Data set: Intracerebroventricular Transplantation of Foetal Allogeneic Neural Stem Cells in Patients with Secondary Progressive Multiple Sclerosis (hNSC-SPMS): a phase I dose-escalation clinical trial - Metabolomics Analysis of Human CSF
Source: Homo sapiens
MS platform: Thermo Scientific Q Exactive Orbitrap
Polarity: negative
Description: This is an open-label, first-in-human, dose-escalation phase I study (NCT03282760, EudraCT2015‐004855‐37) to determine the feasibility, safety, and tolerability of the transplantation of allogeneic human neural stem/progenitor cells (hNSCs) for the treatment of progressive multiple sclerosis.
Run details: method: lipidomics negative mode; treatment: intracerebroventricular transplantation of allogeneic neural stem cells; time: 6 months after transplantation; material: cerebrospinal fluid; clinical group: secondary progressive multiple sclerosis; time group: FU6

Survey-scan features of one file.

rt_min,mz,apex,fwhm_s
2.29,473.1096,2.6e4,2
2.29,250.1194,1.9e4,3
2.30,168.0188,3.8e4,3
2.30,277.1842,3.5e4,5
2.30,300.0803,3.0e4,3
2.30,136.9720,2.8e4,4
2.30,204.0258,2.4e4,5
2.30,205.0975,2.1e4,3
2.31,169.0336,5.7e4,5
2.31,203.0289,4.8e4,5
2.31,168.1020,4.5e4,56
2.31,374.0999,3.6e4,8
2.31,282.9780,3.4e4,6
2.31,165.8164,2.8e4,4
2.32,247.0311,1.1e5,5
2.32,225.0613,9.0e4,5
2.32,193.0351,8.9e4,5
2.32,147.0292,6.0e4,6
2.32,207.0872,5.6e4,4
2.32,202.0289,5.2e4,13
2.32,133.9847,5.1e4,4
2.32,262.1560,3.4e4,9
2.32,213.0252,3.1e4,5
2.32,152.9670,1.0e5,9
2.32,280.9819,5.7e4,5
2.32,283.9947,5.4e4,10
2.32,195.0144,4.4e4,4
2.32,417.2100,3.9e4,5
2.32,132.9760,2.5e4,5
2.33,179.0193,7.0e4,5
2.33,299.2591,6.1e4,24
2.33,153.0021,5.3e4,4
2.33,505.0177,4.8e4,12
2.33,361.0810,4.0e4,9
2.33,281.9799,3.8e4,6
2.33,141.0657,3.8e4,7
2.33,267.2329,3.1e4,6
2.33,241.1557,2.5e4,8
2.34,471.0663,1.1e5,5
2.34,579.0703,8.9e4,6
2.34,208.9755,8.7e4,8
2.34,244.9973,7.6e4,12
2.34,580.0700,5.7e4,6
2.34,345.0323,5.2e4,7
2.34,473.1090,5.2e4,5
2.34,565.0181,5.1e4,10
2.34,656.0689,4.6e4,6
2.34,523.1347,4.6e4,41
2.34,431.0873,3.8e4,5
2.34,170.0813,2.9e4,8
2.34,227.9861,2.8e4,6
2.35,305.9637,9.7e4,3
2.35,418.9589,9.7e4,3
2.35,479.1084,9.4e4,6
2.35,457.0642,9.1e4,6
2.35,507.1392,9.1e4,5
2.35,359.0473,8.6e4,5
2.35,823.1160,7.7e4,2
2.35,287.0446,7.1e4,5
2.35,453.0910,6.4e4,3
2.35,803.1064,6.0e4,4
2.35,154.9462,6.0e4,5
2.35,488.1083,5.7e4,6
2.35,493.1243,5.7e4,5
2.35,463.3277,5.5e4,2
2.35,508.0306,5.3e4,16
2.35,506.0154,5.0e4,6
2.35,490.9985,4.5e4,5
2.35,655.0684,4.3e4,8
2.35,464.0963,3.5e4,8
2.35,209.0929,2.7e4,7
2.35,152.9846,2.0e4,4
2.36,274.9718,9.1e4,4
2.36,491.0899,5.5e4,3
2.36,507.0139,5.2e4,7
2.36,284.9917,5.2e4,11
2.36,582.1048,4.4e4,5
2.36,266.9629,4.2e4,5
2.36,254.8051,3.4e4,3
2.36,215.0045,3.3e4,5
2.36,458.0977,3.1e4,5
2.36,174.1127,2.5e4,4
2.37,140.0705,1.1e5,67
2.37,388.2843,9.7e4,3
2.37,148.8204,6.8e4,14
2.37,397.2447,6.0e4,3
2.37,447.0807,5.7e4,12
2.37,360.0845,5.0e4,6
2.37,286.1663,4.7e4,19
2.37,255.6589,4.7e4,3
2.37,172.0970,4.1e4,3
2.37,184.0972,4.1e4,23
2.37,323.2203,3.8e4,4
2.37,138.0548,3.4e4,18
2.37,239.1400,3.0e4,3
2.37,270.1817,2.7e4,2
2.37,158.0812,2.5e4,6
2.38,157.0972,6.5e4,128
2.38,371.1199,4.5e4,2
2.38,203.0291,3.8e4,5
2.39,598.0816,4.6e4,6
2.39,302.0227,4.0e4,13
2.41,143.0451,6.7e4,22
2.41,452.0245,2.9e4,4
2.42,135.0467,9.8e4,3
2.42,225.3767,8.8e4,5
2.42,659.0270,4.4e4,5
2.42,374.0623,3.8e4,5
2.43,301.0409,9.9e4,6
2.43,238.6778,9.0e4,6
2.43,316.0577,7.9e4,3
2.43,225.7567,7.1e4,4
2.43,179.9040,7.0e4,5
2.43,159.9447,6.8e4,7
2.43,358.9935,6.7e4,14
2.43,192.9805,6.1e4,4
2.43,473.2822,5.3e4,5
2.43,431.0175,4.1e4,5
2.43,157.0860,3.9e4,101
2.43,126.9037,3.3e4,8
2.43,147.0552,2.1e4,8
2.44,430.0172,7.0e4,3
2.44,436.2056,6.5e4,9
2.44,213.1491,5.4e4,10
2.44,188.1286,4.9e4,15
2.44,198.1128,3.1e4,13
2.45,323.0471,9.5e4,12
2.45,228.1600,8.6e4,45
2.46,391.0195,6.7e4,5
2.46,152.0706,4.3e4,12
2.46,594.1231,3.3e4,7
2.47,228.2049,9.6e4,9
2.47,554.3464,5.1e4,4
2.47,171.1131,4.1e4,4
2.47,191.0824,2.7e4,4
2.47,259.1189,7.6e4,4
2.47,222.3173,5.0e4,4
2.47,435.0086,4.5e4,5
2.47,573.0896,3.9e4,6
2.48,433.1028,4.0e4,3
2.49,321.0621,1.1e5,9
2.49,638.0343,5.9e4,5
2.49,238.9566,5.7e4,7
2.50,663.0564,8.1e4,7
2.50,506.0519,6.4e4,7
2.50,580.3616,4.5e4,2
2.50,455.0483,3.8e4,4
2.51,223.1447,8.4e4,77
2.51,135.0468,7.1e4,5
2.51,527.0200,6.5e4,12
2.51,639.0349,5.8e4,7
2.51,683.0920,5.0e4,6
2.51,212.1287,4.6e4,31
2.51,286.1668,4.2e4,3
2.51,600.1092,4.2e4,3
2.51,390.3126,3.8e4,9
2.51,327.0936,3.2e4,3
2.51,388.0978,9.7e4,3
2.51,343.0370,4.2e4,5
2.53,748.1452,8.5e4,6
2.53,407.0859,8.5e4,5
2.53,439.0690,7.3e4,3
2.55,261.0417,1.1e5,12
2.55,243.0355,1.0e5,11
2.55,271.0130,1.0e5,11
2.55,222.1241,7.6e4,10
2.57,499.0718,1.1e5,15
2.57,318.0372,9.9e4,5
2.57,450.0612,9.4e4,11
2.57,355.9986,9.3e4,11
2.57,321.0622,8.8e4,11
2.57,302.0059,8.7e4,5
2.57,355.0005,8.4e4,6
2.57,208.9759,5.7e4,6
2.57,150.0145,5.5e4,5
2.57,157.0607,3.8e4,8
2.59,461.3928,1.1e5,7
2.59,224.6722,1.1e5,10
2.59,707.0764,1.0e5,7
2.59,501.0687,9.4e4,7
2.59,849.2192,8.8e4,7
2.59,164.8183,8.7e4,5
2.59,530.1381,7.1e4,9
2.59,211.1447,6.4e4,8
2.59,436.2064,6.1e4,4
2.59,303.0031,5.7e4,11
2.59,149.2001,3.8e4,5
2.60,511.1168,8.4e4,12
2.60,525.2482,7.9e4,19
2.60,141.0657,4.1e4,16
2.60,168.0399,8.9e4,7
2.60,747.3885,8.9e4,3
2.60,433.1208,8.6e4,7
2.62,911.1850,1.0e5,3
2.62,212.1288,6.0e4,5
2.62,163.0866,5.2e4,7
2.63,525.0596,1.0e5,15
2.64,417.3226,1.1e5,5
2.64,269.2121,1.0e5,4
2.64,226.9869,7.2e4,9
2.64,185.1540,7.2e4,37
2.64,168.1019,4.4e4,7
2.65,407.2651,7.4e4,14
2.65,202.9868,4.7e4,6
2.66,325.1844,4.1e4,4
2.67,151.0866,3.4e4,5
2.67,179.0816,3.3e4,4
2.68,279.2332,1.1e5,9
2.70,433.0287,1.1e5,28
2.70,699.0761,1.0e5,5
2.70,209.1287,5.8e4,10
2.70,169.0973,4.9e4,6
2.71,274.9719,1.0e5,8
2.73,305.9639,1.1e5,7
2.73,170.1177,8.0e4,12
2.73,391.0191,6.9e4,7
2.74,697.1648,1.1e5,6
2.74,575.1064,9.8e4,9
2.74,242.0385,9.0e4,17
2.74,159.9474,5.8e4,7
2.76,313.6564,1.1e5,6
2.76,421.0481,9.7e4,7
2.76,179.9039,9.6e4,17
2.76,316.0578,9.3e4,10
2.76,312.4993,8.5e4,6
2.76,173.0242,7.2e4,4
2.76,137.0264,3.0e4,6
2.77,803.1056,1.1e5,7
2.79,984.2069,9.8e4,12
2.79,146.9648,8.3e4,35
2.79,167.0816,6.8e4,89
2.79,168.0400,6.6e4,9
2.80,311.2954,8.8e4,5
2.80,299.0808,8.0e4,15
2.80,157.0607,5.2e4,11
2.83,358.9929,5.4e4,5
2.84,565.1644,9.9e4,4
2.84,154.0863,9.7e4,16
2.84,181.0974,6.8e4,4
2.86,179.0556,1.1e5,5
2.86,506.0498,1.0e5,5
2.86,390.3128,7.4e4,15
2.88,407.2651,1.1e5,10
2.89,797.1262,1.1e5,4
2.89,281.0160,1.1e5,17
2.89,526.1099,8.9e4,20
2.89,355.0325,7.8e4,17
2.91,530.1365,1.2e5,13
2.91,164.8183,1.1e5,4
2.91,226.9867,1.1e5,12
2.91,167.0437,9.7e4,18
2.91,149.1980,8.0e4,4
2.91,164.0821,5.4e4,47
2.93,210.0660,6.2e4,4
2.95,157.0972,7.3e4,8
2.96,655.0669,8.6e4,5
2.96,207.1134,5.0e4,43
2.96,1057.2257,3.4e4,3
2.97,686.1163,1.0e5,15
2.97,533.1554,7.1e4,4
2.97,433.0113,6.1e4,8
2.97,832.0827,5.2e4,5
2.97,339.3268,5.1e4,5
2.97,163.0868,4.8e4,46
2.97,321.0624,3.0e4,5
2.98,823.1157,1.1e5,11
2.98,425.2769,8.0e4,4
2.98,613.0759,8.0e4,4
2.98,822.1642,7.8e4,3
2.98,806.1031,5.7e4,3
2.98,283.7622,5.7e4,4
2.98,201.9354,4.7e4,4
2.98,351.2515,4.4e4,4
2.98,221.1293,4.4e4,34
2.98,179.0558,3.9e4,20
2.98,282.7647,3.3e4,4
2.98,227.0280,2.8e4,2
2.99,884.1132,5.5e4,7
2.99,774.1151,4.0e4,7
2.99,282.7704,2.7e4,3
2.99,438.8216,2.7e4,13
3.00,641.1071,7.8e4,5
3.00,656.0678,6.6e4,5
3.00,178.0978,4.9e4,54
3.00,168.1021,3.6e4,47
3.00,228.1238,2.5e4,13
3.01,571.1116,9.3e4,7
3.01,534.1562,4.3e4,6
3.01,171.1131,3.8e4,82
3.01,731.1182,3.0e4,3
3.02,551.1111,1.1e5,8
3.02,772.1164,9.3e4,8
3.02,389.0586,9.2e4,4
3.02,734.0649,9.0e4,9
3.02,710.1659,7.1e4,4
3.02,1288.2363,6.7e4,6
3.02,590.0705,6.6e4,8
3.02,317.0187,4.6e4,7
3.02,376.0426,4.4e4,8
3.02,226.1444,3.9e4,42
3.02,715.1797,3.9e4,4
3.02,1357.2753,3.7e4,6
3.02,701.1655,2.8e4,4
3.04,539.0925,1.1e5,6
3.04,232.9243,7.9e4,6
3.04,1147.2761,7.0e4,3
3.04,414.9976,6.1e4,6
3.04,693.1238,5.7e4,4
3.04,306.9613,5.2e4,7
3.04,168.0363,4.7e4,6
3.04,713.0544,4.4e4,9
3.04,703.1438,4.3e4,6
3.04,567.0867,4.0e4,3
3.04,193.0977,3.2e4,35
3.04,745.1900,1.1e5,5
3.04,403.0924,1.0e5,9
3.04,274.9719,8.9e4,6
3.04,589.0702,8.4e4,8
3.04,453.0370,7.8e4,4
3.04,305.9637,7.0e4,6
3.04,479.0724,6.3e4,8
3.04,659.1378,5.6e4,4
3.04,641.0144,5.0e4,7
3.04,681.1495,4.5e4,7
3.04,193.0350,3.3e4,6
3.04,284.1620,2.4e4,19
3.05,657.1409,1.1e5,4
3.05,748.1680,1.1e5,5
3.05,397.3323,6.9e4,7
3.05,389.0948,6.3e4,5
3.05,699.1488,4.9e4,8
3.05,1208.2479,4.5e4,6
3.05,159.9747,3.2e4,30
3.05,726.1275,2.7e4,2
3.05,179.0818,2.6e4,44
3.05,591.0685,2.5e4,4
3.06,523.3287,7.3e4,3
3.06,831.0827,7.0e4,5
3.06,1344.2091,5.8e4,2
3.06,735.0638,5.5e4,4
3.06,756.1344,5.2e4,7
3.06,149.1980,4.4e4,4
3.06,508.0486,3.9e4,8
3.06,833.0820,3.8e4,9
3.06,718.1061,3.3e4,6
3.06,353.3430,2.9e4,5
3.06,211.0634,2.7e4,4
3.07,519.8552,9.2e4,7
3.07,757.1312,4.7e4,5
3.07,717.1050,4.1e4,7
3.07,297.2798,3.9e4,9
3.07,753.1022,3.2e4,3
3.07,686.1717,2.9e4,4
3.07,881.0838,2.4e4,3
3.07,161.0711,2.0e4,27
3.09,358.0142,3.9e4,5
3.09,267.1717,1.8e4,31
3.09,279.1718,2.1e4,21
3.11,191.0820,2.0e4,23
3.11,871.1657,1.7e4,4
3.12,411.3485,4.2e4,10
3.12,715.1261,3.3e4,3
3.12,716.1264,2.6e4,3
3.12,449.0983,2.5e4,9
3.12,646.1314,2.2e4,11
3.12,375.0246,1.5e4,4
3.13,668.1424,9.2e4,4
3.13,685.1497,3.3e4,4
3.13,500.0903,3.0e4,10
3.13,688.1138,2.9e4,12
3.13,327.0943,2.4e4,5
3.13,224.1404,2.3e4,41
3.13,705.0966,1.9e4,3
3.13,835.1334,1.8e4,7
3.14,748.1394,9.9e4,12
3.14,721.1263,7.2e4,4
3.14,725.1250,3.5e4,12
3.14,387.0612,2.9e4,6
3.14,688.1460,2.5e4,6
3.14,262.1561,2.2e4,24
3.14,167.0898,1.9e4,37
3.14,220.1091,1.7e4,2
3.14,375.2936,1.3e4,6
3.14,663.1232,2.2e4,3
3.15,653.1437,2.0e4,9
3.15,662.1258,2.0e4,2
3.15,833.1908,1.7e4,6
3.15,834.1910,1.7e4,3
3.16,669.1746,3.4e4,10
3.16,661.1258,2.6e4,5
3.16,955.1226,2.2e4,9
3.16,656.1592,1.9e4,8
3.16,387.0266,1.7e4,5
3.16,205.0977,1.6e4,35
3.16,689.1456,1.3e4,2
3.16,625.1490,7.7e4,4
3.16,859.0917,6.5e4,8
3.16,463.0604,3.3e4,3
3.16,861.0904,2.8e4,6
3.16,727.1090,2.1e4,8
